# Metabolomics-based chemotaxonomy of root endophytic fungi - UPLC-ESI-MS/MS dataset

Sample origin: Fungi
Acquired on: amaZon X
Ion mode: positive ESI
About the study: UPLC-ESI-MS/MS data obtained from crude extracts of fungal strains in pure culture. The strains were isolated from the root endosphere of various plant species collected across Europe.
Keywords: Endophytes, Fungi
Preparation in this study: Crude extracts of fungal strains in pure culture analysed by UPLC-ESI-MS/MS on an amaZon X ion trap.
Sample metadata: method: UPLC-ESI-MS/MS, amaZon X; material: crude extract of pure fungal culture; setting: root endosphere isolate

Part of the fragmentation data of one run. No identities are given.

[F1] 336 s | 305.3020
m/e | rel_int [%]
287.0228 | 100.0
269.0299 | 97.5
259.0212 | 61.8
241.0349 | 39.6
246.9673 | 20.2
270.0109 | 19.8
287.9990 | 13.5
219.0135 | 11.0
260.0871 | 10.7
242.0488 | 8.8
230.9908 | 8.5
236.9591 | 8.5
229.0487 | 7.8
119.0345 | 5.5

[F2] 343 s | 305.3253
m/e | rel_int [%]
287.0240 | 100.0
269.0311 | 87.6
259.0717 | 43.9
241.0788 | 22.1
247.0063 | 16.0
277.0649 | 12.3
218.9761 | 11.0
288.0470 | 10.9
236.9993 | 7.8
229.0166 | 7.6
285.1121 | 6.9
269.9579 | 6.7
231.0193 | 6.0
243.0807 | 5.0

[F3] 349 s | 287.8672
m/e | rel_int [%]
269.0375 | 100.0
241.0415 | 38.0
259.0333 | 37.6
121.0752 | 36.0
206.9977 | 25.7
270.0248 | 19.8
251.0844 | 11.9
221.0448 | 11.5
270.9659 | 11.4
231.0071 | 9.4
242.0104 | 9.0
192.9991 | 8.2
168.9793 | 6.5
204.9898 | 6.3

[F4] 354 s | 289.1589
m/e | rel_int [%]
121.0623 | 100.0
271.0392 | 70.4
243.0691 | 20.5
205.0171 | 17.5
231.0058 | 17.1
269.0527 | 16.5
245.0646 | 14.5
225.0614 | 10.4
246.9625 | 9.0
261.0081 | 8.9
270.0002 | 8.3
241.0564 | 7.2
228.9944 | 7.0
193.0189 | 6.5

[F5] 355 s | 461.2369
m/e | rel_int [%]
293.1046 | 100.0
443.1649 | 50.4
316.1051 | 17.2
294.0880 | 15.9
334.0722 | 14.4
444.1316 | 12.9
433.1694 | 12.7
275.1000 | 7.7
442.1654 | 7.0
434.1566 | 4.8
207.1318 | 4.8
249.0272 | 4.2
251.1226 | 4.0
178.9785 | 3.3

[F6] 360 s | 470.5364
m/e | rel_int [%]
453.1385 | 100.0
180.0396 | 51.6
454.1000 | 32.2
166.9925 | 15.7
194.9778 | 12.0
181.0583 | 4.8
291.1309 | 3.7

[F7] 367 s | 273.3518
m/e | rel_int [%]
245.0897 | 100.0
246.0549 | 16.6
203.0400 | 11.2
227.0366 | 6.4
199.0759 | 4.1
205.0526 | 3.4

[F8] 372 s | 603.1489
m/e | rel_int [%]
313.0688 | 100.0
317.0808 | 38.0
314.0524 | 19.0
312.0546 | 12.9
311.0272 | 11.9
416.0869 | 8.0
586.1579 | 5.5
271.0194 | 4.5
585.1793 | 4.5
289.0767 | 3.8
370.1677 | 3.3

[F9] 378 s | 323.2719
m/e | rel_int [%]
169.0397 | 100.0
155.0724 | 57.8
123.0472 | 47.2
291.0717 | 37.7
305.0590 | 20.3
273.0494 | 13.6
173.0613 | 11.8
221.0172 | 9.4
170.0361 | 7.1
292.1076 | 7.0
249.0490 | 6.1
141.0701 | 6.0
194.9712 | 5.8
263.1315 | 5.3

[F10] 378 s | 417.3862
m/e | rel_int [%]
249.0684 | 100.0
250.0204 | 12.3
231.0794 | 10.1
179.0049 | 5.4
399.0510 | 5.2
291.0262 | 4.2
207.0833 | 3.6

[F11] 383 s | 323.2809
m/e | rel_int [%]
169.0153 | 100.0
155.1169 | 65.6
291.0672 | 51.5
123.0592 | 48.1
305.0842 | 32.6
273.0827 | 21.9
249.0263 | 12.3
173.0995 | 11.8
220.9908 | 10.1
194.9810 | 7.7
263.0776 | 5.5
247.0029 | 5.0
292.1160 | 4.2
151.0132 | 3.8

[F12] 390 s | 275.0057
m/e | rel_int [%]
243.0123 | 100.0
245.0511 | 44.0
255.0346 | 14.1
257.0562 | 13.7
246.0618 | 9.7
231.0449 | 7.9
227.0496 | 7.3
193.0729 | 6.1
244.0527 | 4.8
199.0498 | 4.5
257.9846 | 4.3
229.1219 | 3.9
145.0373 | 3.2
